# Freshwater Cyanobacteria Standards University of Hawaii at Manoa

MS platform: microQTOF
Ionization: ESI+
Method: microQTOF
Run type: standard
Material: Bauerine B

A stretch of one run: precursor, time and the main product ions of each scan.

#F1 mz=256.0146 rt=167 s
217.0426:6 218.0457:12 219.0492:5 237.9926:21 238.9955:49 239.9908:100 240.9920:9 253.0166:12 254.0201:50 256.0157:10

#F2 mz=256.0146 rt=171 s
217.0432:6 218.0460:11 219.0491:5 237.9923:21 238.9953:49 239.9907:100 240.9918:9 253.0164:12 254.0201:48 256.0158:11

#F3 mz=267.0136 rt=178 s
214.0319:3 234.9868:2 249.0036:59 250.0116:100 251.0033:42 252.0075:52 253.0075:4 267.0127:16

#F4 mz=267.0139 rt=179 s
213.0284:2 214.0297:4 234.9883:3 249.0032:61 250.0116:100 251.0040:43 252.0074:52 253.0087:3 267.0132:22

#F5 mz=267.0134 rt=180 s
213.0271:2 214.0341:4 215.0379:3 234.9837:3 249.0032:59 250.0113:100 251.0042:42 252.0064:53 253.0098:4 267.0111:34

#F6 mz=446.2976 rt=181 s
173.0975:1 251.0064:1 256.1300:1 277.1517:1 278.9587:1 395.0713:1 396.0776:2 397.0874:2 444.2759:1 446.2985:100

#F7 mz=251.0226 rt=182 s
201.0262:4 215.0415:5 216.0494:11 218.0458:2 235.9962:100 236.9983:9 237.9941:36 251.0204:65

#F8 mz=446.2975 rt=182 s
179.0604:1 209.1433:2 251.0148:1 253.0112:2 279.1504:2 339.0603:1 368.0971:1 397.0864:2 444.2816:1 446.2960:100

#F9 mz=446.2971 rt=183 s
173.0975:5 215.0847:4 229.1718:4 251.0206:6 253.1395:4 318.1025:4 410.3272:6 416.6752:4 444.3033:9 446.2982:100

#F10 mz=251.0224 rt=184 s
201.0264:5 215.0419:5 216.0499:10 218.0459:2 235.9964:100 236.9977:9 237.9941:36 251.0202:62

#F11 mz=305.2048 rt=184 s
169.0785:30 221.1093:29 233.1258:31 250.1615:44 258.1405:29 273.1410:30 285.9894:96 287.9881:27 289.1812:34 305.2062:100

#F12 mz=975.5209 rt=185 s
278.1974:83 340.1119:76 367.1272:64 369.1244:20 421.1448:19 644.3179:30 645.3112:24 671.3193:100 672.3235:67 673.3262:37

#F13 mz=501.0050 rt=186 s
249.0040:52 250.0065:6 251.0065:30 253.0103:5 483.9891:10 484.9815:5 485.9803:15 486.9902:6 499.0099:82 501.0038:100

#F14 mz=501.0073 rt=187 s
249.0032:13 251.0032:6 466.0334:2 483.9854:11 484.9842:3 485.9845:13 486.9792:6 487.9802:5 499.0094:76 501.0064:100

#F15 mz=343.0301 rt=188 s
189.0827:15 193.0937:16 212.0107:16 214.0045:37 233.1161:16 237.1137:15 240.2381:100 257.1307:15 264.1490:16 294.9601:19

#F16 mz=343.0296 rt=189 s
182.1012:18 231.1058:17 234.1294:16 239.9984:16 240.2367:100 241.2545:15 243.0694:16 258.1231:16 261.1230:16 341.1529:17

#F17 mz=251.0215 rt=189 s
201.0267:4 215.0426:4 216.0493:10 218.0463:2 235.9966:100 236.9984:9 237.9937:36 251.0207:71

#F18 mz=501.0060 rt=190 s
249.0026:29 250.0053:7 251.0062:22 483.9874:9 484.9828:4 485.9779:16 486.9857:7 487.9809:8 499.0094:72 501.0054:100

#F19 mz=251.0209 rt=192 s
201.0260:5 215.0409:5 216.0494:11 218.0468:3 235.9962:100 236.9984:10 237.9934:34 251.0199:68

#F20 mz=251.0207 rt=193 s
201.0269:4 215.0421:4 216.0499:10 235.9968:100 236.9983:9 237.9939:36 251.0208:71

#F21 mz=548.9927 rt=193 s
249.0033:100 250.0101:61 251.0039:78 252.0080:45 253.0105:16 254.0079:4 281.9996:6 283.9987:3 546.9902:20 548.9910:24

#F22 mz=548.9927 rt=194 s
214.0016:3 249.0030:100 250.0097:61 251.0065:78 252.0092:38 253.0115:24 254.0159:7 282.0003:3 546.9897:20 548.9936:21

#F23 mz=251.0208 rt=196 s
201.0259:4 215.0418:5 216.0495:12 218.0457:2 235.9964:100 236.9974:10 237.9932:34 251.0204:74

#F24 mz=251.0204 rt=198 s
201.0266:5 215.0424:4 216.0496:10 235.9965:100 236.9984:9 237.9935:33 238.9943:2 251.0202:73

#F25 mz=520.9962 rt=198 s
234.9872:38 236.9909:27 238.9934:14 266.9898:25 268.9866:19 475.9759:13 501.9717:13 503.9631:18 518.9988:77 520.9937:100

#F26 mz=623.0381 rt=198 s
251.0166:12 289.9462:13 393.9719:15 455.9955:15 475.9999:18 477.9924:28 540.0101:73 558.0192:33 621.4272:12 623.0372:100

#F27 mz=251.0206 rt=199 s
201.0260:5 215.0414:5 216.0496:10 235.9966:100 236.9985:10 237.9937:37 238.9938:2 251.0202:75

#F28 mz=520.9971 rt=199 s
234.9869:60 236.9905:28 238.9948:22 249.0013:23 266.9886:45 268.9855:23 473.9743:25 475.9778:22 519.0004:85 520.9927:100

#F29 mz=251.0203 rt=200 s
201.0269:5 215.0419:5 216.0500:11 218.0468:3 235.9963:100 236.9985:9 237.9935:36 238.9954:2 251.0200:66

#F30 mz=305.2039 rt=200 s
155.0836:19 182.1003:23 193.0918:18 206.1031:23 219.0964:21 222.1246:18 232.1147:17 246.1300:21 288.1742:19 305.2082:100

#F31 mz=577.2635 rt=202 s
251.0185:100 252.0217:13 253.0145:48 254.0168:4 292.9931:11 294.9884:5 325.0233:8 327.0134:4 575.0206:5 577.2577:17

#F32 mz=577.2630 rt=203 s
251.0177:100 252.0225:12 253.0153:41 254.0200:5 292.9932:12 294.9899:6 325.0178:7 327.0129:6 575.0268:3 577.2643:14

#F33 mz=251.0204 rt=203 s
201.0263:5 215.0413:5 216.0498:10 217.0473:2 218.0467:2 235.9965:100 236.9980:9 237.9932:34 251.0197:67

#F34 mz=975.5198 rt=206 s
278.1963:100 340.1133:36 367.1266:60 369.1217:39 394.1297:22 644.3123:25 671.3180:88 672.3235:40 673.3193:42 674.3292:31

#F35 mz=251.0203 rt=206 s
201.0258:5 215.0415:5 216.0493:11 218.0460:2 235.9964:100 236.9975:10 237.9933:32 238.9940:2 251.0199:65

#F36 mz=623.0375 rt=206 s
269.9445:12 331.9581:14 373.9678:13 393.9746:28 413.9811:20 455.9912:17 477.9911:26 540.0081:81 558.0256:16 623.0369:100

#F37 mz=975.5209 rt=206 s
278.1905:60 340.1168:51 342.1162:33 367.1231:64 369.1311:20 644.3080:35 646.3135:28 671.3224:100 672.3277:50 673.3146:97

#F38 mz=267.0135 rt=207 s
189.0260:5 214.0322:5 231.0366:8 232.0456:10 249.0023:13 251.0017:5 251.9897:100 252.9910:12 253.9872:47 267.0102:33

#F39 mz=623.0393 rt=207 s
331.9615:15 351.9679:13 353.9604:14 413.9800:15 455.9925:17 475.9966:16 477.9893:28 540.0120:76 558.0234:22 623.0408:100

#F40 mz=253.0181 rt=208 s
201.0260:6 215.0413:6 216.0491:13 235.9958:100 236.9973:16 237.9928:66 238.9946:9 239.9895:9 251.0198:67 253.0174:99

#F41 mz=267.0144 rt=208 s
189.0250:5 231.0366:5 232.0439:15 233.9800:4 249.0023:11 251.0009:7 251.9902:100 252.9922:10 253.9875:55 267.0121:41

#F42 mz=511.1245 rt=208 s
210.0342:1 243.0296:1 251.0161:1 264.0576:3 266.0517:1 267.0157:1 273.0575:3 274.0534:1 508.1137:1 511.1236:100

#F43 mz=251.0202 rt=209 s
201.0261:4 215.0421:5 216.0492:11 218.0463:3 235.9966:100 236.9988:11 237.9925:36 238.9939:3 251.0202:77

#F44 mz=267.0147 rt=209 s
189.0281:5 214.0351:6 231.0352:6 232.0449:6 249.0026:12 251.0005:7 251.9910:100 252.9909:15 253.9878:52 267.0128:41

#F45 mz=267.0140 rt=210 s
189.0252:5 231.0371:5 232.0449:10 233.9781:5 249.0028:9 250.9979:5 251.9898:100 252.9960:11 253.9880:33 267.0128:29

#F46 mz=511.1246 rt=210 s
255.0141:7 255.9930:9 263.0052:9 264.0351:5 273.0582:14 291.0212:6 344.9824:7 375.8793:6 429.2867:5 511.1222:100

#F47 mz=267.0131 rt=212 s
191.0247:6 231.0380:7 232.0462:21 249.0003:16 251.0018:6 251.9909:100 252.9849:9 253.9883:44 254.9910:6 267.0135:31

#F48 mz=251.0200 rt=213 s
201.0261:4 215.0413:5 216.0488:11 218.0459:3 235.9965:100 236.9982:10 237.9934:36 238.9951:2 251.0201:69

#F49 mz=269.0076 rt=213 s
232.0426:10 234.0482:16 235.9764:8 249.0002:8 250.9964:7 251.9894:100 252.9929:23 253.9888:77 255.9805:20 267.0125:34

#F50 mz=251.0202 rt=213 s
201.0258:3 215.0415:5 216.0489:11 218.0464:2 235.9963:100 236.9977:10 237.9935:36 238.9950:2 251.0203:77

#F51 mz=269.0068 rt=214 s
189.0238:15 224.9800:12 231.0358:16 249.0014:20 251.9897:100 252.9927:22 253.9849:75 254.9882:20 267.0087:31 269.0103:15

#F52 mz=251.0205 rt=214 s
201.0262:4 215.0417:5 216.0491:10 235.9965:100 236.9978:9 237.9936:34 238.9933:2 251.0205:71

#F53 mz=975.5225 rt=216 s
278.1956:39 340.1155:56 342.1121:21 367.1269:84 385.1366:19 421.1384:21 644.3148:30 671.3245:100 672.3174:29 673.3221:38

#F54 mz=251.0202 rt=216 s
201.0262:5 215.0423:4 216.0501:10 218.0448:2 235.9964:100 236.9982:9 237.9931:33 238.9937:2 251.0206:72

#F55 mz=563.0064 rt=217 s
249.0027:100 250.0091:48 251.0015:69 252.0073:26 253.0024:14 254.0009:2 281.9966:4 487.9669:3 561.0067:12 563.0029:32

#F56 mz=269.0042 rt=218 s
162.0211:14 190.0129:13 213.0236:16 214.0202:13 232.0433:19 248.9922:12 251.9882:100 252.9946:23 253.9877:48 267.0131:45

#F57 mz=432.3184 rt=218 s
251.0177:1 269.0070:1 295.2448:1 305.2070:1 319.2063:1 349.1822:1 373.7074:1 396.3349:1 429.9434:1 432.3170:100

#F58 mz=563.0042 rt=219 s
196.1062:5 235.9862:6 249.0021:100 250.0104:53 251.0014:57 252.0061:32 253.0089:13 269.0108:7 561.0055:13 563.0059:26

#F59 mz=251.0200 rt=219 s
201.0264:4 215.0425:5 216.0501:12 218.0458:2 235.9965:100 236.9979:10 237.9935:37 251.0203:82

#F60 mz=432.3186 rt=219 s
198.1198:1 224.0764:1 225.1368:1 251.0260:1 304.2032:1 315.2327:1 373.2639:1 396.3492:2 430.3024:1 432.3177:100
